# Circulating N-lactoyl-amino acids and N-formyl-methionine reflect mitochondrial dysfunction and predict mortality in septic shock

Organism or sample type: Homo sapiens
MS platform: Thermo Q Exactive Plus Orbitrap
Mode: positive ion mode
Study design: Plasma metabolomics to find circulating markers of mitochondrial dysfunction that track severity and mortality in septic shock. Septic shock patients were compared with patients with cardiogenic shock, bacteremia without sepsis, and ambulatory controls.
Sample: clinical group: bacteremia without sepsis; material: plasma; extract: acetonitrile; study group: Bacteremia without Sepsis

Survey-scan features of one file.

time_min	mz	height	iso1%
2.35	580.408	4.4e4	-
2.35	154.086	4.4e4	-
2.35	416.336	4.2e4	-
2.35	149.071	4.2e4	-
2.35	223.105	3.4e4	-
2.35	95.085	3.4e4	-
2.37	526.292	5.4e5	34
2.37	554.392	4.1e5	31
2.37	468.308	4.1e5	30
2.37	160.097	3.5e5	9
2.37	454.292	3.1e5	25
2.37	159.076	1.9e5	-
2.37	338.232	1.7e5	20
2.37	147.003	1.1e5	-
2.37	482.294	9.3e4	-
2.37	558.294	9.1e4	35
2.37	175.047	7.3e4	-
2.37	279.170	6.7e4	-
2.37	272.091	6.6e4	-
2.37	218.150	6.5e4	-
2.37	151.061	5.9e4	-
2.37	528.337	5.9e4	-
2.37	479.201	5.6e4	-
2.37	550.243	5.3e4	-
2.37	119.085	5.2e4	-
2.37	368.189	4.1e4	-
2.37	313.085	3.3e4	-
2.39	315.236	5.6e5	-
2.39	534.295	5.1e5	29
2.39	194.081	7.7e4	-
2.39	339.133	6.8e4	-
2.39	504.307	6.8e4	-
2.39	463.270	6.6e4	-
2.39	329.116	6.6e4	-
2.39	484.311	4.3e4	-
2.39	177.127	3.3e4	-
2.41	147.076	6.9e4	-
2.41	181.058	5.6e4	-
2.41	516.305	5.3e4	-
2.41	230.175	4.4e4	-
2.41	176.070	4.2e4	-
2.44	350.116	1.8e5	18
2.44	129.066	1.7e5	-
2.44	104.992	1.5e5	-
2.44	148.097	5.5e4	-
2.44	134.081	5.2e4	-
2.44	251.077	4.7e4	-
2.44	524.275	4.4e4	-
2.44	137.046	4.0e4	-
2.44	276.199	3.8e4	-
2.44	95.024	3.7e4	-
2.44	476.275	3.5e4	-
2.46	163.123	4.5e5	10
2.46	422.180	9.5e4	28
2.46	109.032	8.8e4	-
2.46	316.240	8.4e4	-
2.46	500.275	5.9e4	-
2.46	145.097	3.9e4	-
2.46	490.290	3.8e4	-
2.46	235.173	3.5e4	-
2.46	504.275	3.4e4	-
2.46	106.086	3.3e4	-
2.46	578.245	3.1e4	-
2.48	129.102	3.5e4	-
2.52	167.079	7.9e4	-
2.54	384.274	1.5e5	-
2.54	96.044	1.3e5	-
2.58	356.243	2.5e5	21
2.58	388.305	1.5e5	24
2.58	336.216	8.0e4	-
2.58	330.227	6.9e4	-
2.58	305.157	5.6e4	-
2.58	533.293	5.6e4	-
2.61	312.216	6.2e5	19
2.61	121.072	5.8e5	-
2.61	302.232	4.6e5	16
2.61	102.066	3.3e5	-
2.61	548.192	1.8e5	26
2.61	550.171	1.7e5	23
2.61	492.145	1.1e5	-
2.61	529.098	1.0e5	-
2.61	85.028	6.0e4	-
2.61	283.140	5.0e4	-
2.61	493.136	4.3e4	-
2.61	385.277	4.2e4	-
2.61	140.082	4.1e4	-
2.63	172.040	3.5e5	6
2.67	160.042	6.4e5	7
2.67	115.050	3.7e5	-
2.69	86.060	3.5e5	5
2.69	150.058	2.0e5	-
2.69	274.085	6.7e4	-
2.69	331.103	5.3e4	-
2.71	116.071	5.1e5	5
2.71	528.094	4.2e5	-
2.71	114.037	2.7e5	6
2.71	167.093	2.1e5	-
2.71	432.310	1.2e5	34
2.71	996.297	9.3e4	51
2.71	376.096	5.5e4	-
2.71	82.052	4.9e4	-
2.71	495.222	4.6e4	-
2.71	267.077	3.9e4	-
2.75	358.258	8.6e5	22
2.75	318.170	6.0e5	17
2.75	88.076	3.9e5	-
2.75	300.217	2.8e5	19
2.75	512.334	1.8e5	27
2.75	450.321	1.2e5	-
2.75	533.325	9.5e4	-
2.75	85.028	9.5e4	-
2.75	132.044	8.6e4	-
2.75	142.061	8.4e4	-
2.75	414.300	8.3e4	-
2.75	530.091	5.2e4	-
2.75	458.205	5.0e4	-
2.75	252.123	4.2e4	-
2.75	247.107	4.0e4	-
2.75	377.145	3.4e4	-
2.77	249.160	1.2e5	-
2.77	245.096	4.8e4	-
2.77	220.108	4.0e4	-
2.77	309.120	3.3e4	-
2.81	128.082	4.0e5	5
2.81	235.119	1.9e5	12
2.81	290.229	6.3e4	-
2.81	312.207	5.9e4	-
2.83	271.165	2.5e5	16
2.83	293.147	1.8e5	15
2.83	432.128	9.0e4	-
2.83	248.168	7.5e4	-
2.83	388.211	6.3e4	-
2.83	451.324	3.5e4	-
2.83	167.073	3.2e4	-
2.85	291.223	1.1e5	-
2.85	137.046	6.7e4	-
2.85	398.078	5.2e4	-
2.85	139.087	4.0e4	-
2.87	291.229	1.9e5	-
2.87	162.058	1.6e5	-
2.87	153.006	1.0e5	-
2.87	626.163	5.5e4	28
2.87	251.075	4.9e4	-
2.90	360.274	1.9e5	-
2.90	132.987	1.4e5	-
2.90	135.997	1.3e5	-
2.90	551.191	1.2e5	30
2.90	570.079	7.2e4	29
2.90	319.201	6.7e4	-
2.90	173.103	6.0e4	-
2.90	556.146	5.1e4	-
2.90	386.123	4.4e4	-
2.90	534.315	3.9e4	-
2.90	127.050	3.1e4	-
2.92	137.071	8.4e5	8
2.92	479.228	1.8e5	30
2.92	544.147	1.3e5	27
2.92	597.098	9.8e4	24
2.92	304.056	7.5e4	-
2.92	180.065	5.9e4	-
2.92	105.033	5.9e4	-
2.92	534.102	5.7e4	24
2.92	477.213	4.5e4	33
2.92	110.071	4.2e4	-
2.92	132.077	4.0e4	-
2.92	172.097	3.8e4	-
2.92	174.055	3.4e4	-
2.94	315.134	4.9e4	-
2.94	472.303	4.7e4	36
2.94	108.056	3.9e4	-
2.96	583.254	4.4e5	37
2.96	334.164	2.1e5	18
2.96	245.186	8.5e4	17
2.96	281.147	3.6e4	-
2.98	286.103	2.7e5	-
2.98	166.072	1.2e5	-
2.98	359.124	9.0e4	-
2.98	163.034	4.9e4	-
2.98	605.236	3.8e4	45
2.98	430.161	3.1e4	-
3.00	154.061	4.3e5	7
3.00	141.139	3.9e4	-
3.02	151.061	6.8e5	7
3.02	308.085	4.6e5	13
3.02	283.103	2.7e5	11
3.02	193.097	2.6e5	9
3.04	305.085	6.8e5	12
3.04	341.156	2.3e5	13
3.04	324.059	2.3e5	13
3.04	321.059	2.1e5	12
3.04	136.062	1.6e5	-
3.04	290.175	7.8e4	24
3.04	288.087	3.4e4	-
3.04	287.107	3.2e4	-
3.06	246.108	1.7e5	8
3.06	145.076	6.6e4	-
3.06	500.179	3.6e4	-
3.09	279.131	2.5e5	12
3.09	128.953	1.6e5	-
3.09	269.126	1.2e5	-
